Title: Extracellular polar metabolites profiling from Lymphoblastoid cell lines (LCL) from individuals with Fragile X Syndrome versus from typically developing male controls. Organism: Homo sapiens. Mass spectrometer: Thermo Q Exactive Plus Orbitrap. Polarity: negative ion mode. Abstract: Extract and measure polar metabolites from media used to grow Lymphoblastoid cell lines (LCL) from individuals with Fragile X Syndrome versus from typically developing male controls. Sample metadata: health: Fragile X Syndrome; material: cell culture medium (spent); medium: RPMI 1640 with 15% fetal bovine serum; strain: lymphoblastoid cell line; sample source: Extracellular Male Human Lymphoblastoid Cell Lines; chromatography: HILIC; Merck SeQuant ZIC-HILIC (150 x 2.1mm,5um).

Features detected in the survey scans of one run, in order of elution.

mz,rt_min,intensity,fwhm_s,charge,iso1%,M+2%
176.065,4.06,6.4e4,10,-,-,-
142.050,4.06,6.3e4,30,-,-,-
201.041,4.06,6.1e4,7,-,-,-
168.041,4.06,5.7e4,22,-,-,-
194.056,4.06,4.7e4,9,-,-,-
215.104,4.06,4.6e4,6,-,-,-
112.014,4.06,4.3e4,6,-,-,-
143.915,4.11,5.4e4,12,-,-,-
152.082,4.11,5.0e4,7,-,-,-
124.039,4.11,4.8e4,16,-,-,-
112.003,4.11,4.7e4,10,-,-,-
92.994,4.11,4.6e4,19,-,-,-
102.055,4.14,4.9e4,20,-,-,-
134.912,4.14,4.6e4,19,-,-,-
227.997,4.18,2.1e5,13,1,6,-
157.076,4.18,1.4e5,30,-,-,-
176.071,4.18,5.7e4,26,-,-,-
219.175,4.18,5.5e4,14,-,-,-
136.039,4.18,4.8e4,12,-,-,-
396.087,4.21,5.9e4,16,1,16,-
355.073,4.21,5.8e4,30,1,16,-
71.012,4.21,4.8e4,19,-,-,-
389.091,4.23,9.0e4,19,1,13,-
94.037,4.23,5.0e4,22,-,-,-
343.094,4.23,4.7e4,4,-,-,-
134.060,4.26,3.6e5,20,-,-,-
249.063,4.26,3.0e5,13,1,11,-
433.017,4.26,1.7e5,16,-,-,-
333.092,4.26,1.7e5,26,1,19,-
117.020,4.26,1.5e5,7,-,-,-
92.928,4.26,5.3e4,22,-,-,-
181.017,4.26,4.9e4,14,-,-,-
156.066,4.26,4.7e4,6,-,-,-
131.070,4.28,7.3e4,22,-,-,-
147.055,4.28,7.2e4,12,-,-,-
181.051,4.28,7.1e4,6,-,-,-
220.083,4.28,6.1e4,12,-,-,-
126.018,4.28,6.0e4,20,-,-,-
92.049,4.28,6.0e4,16,-,-,-
153.066,4.28,5.9e4,26,-,-,-
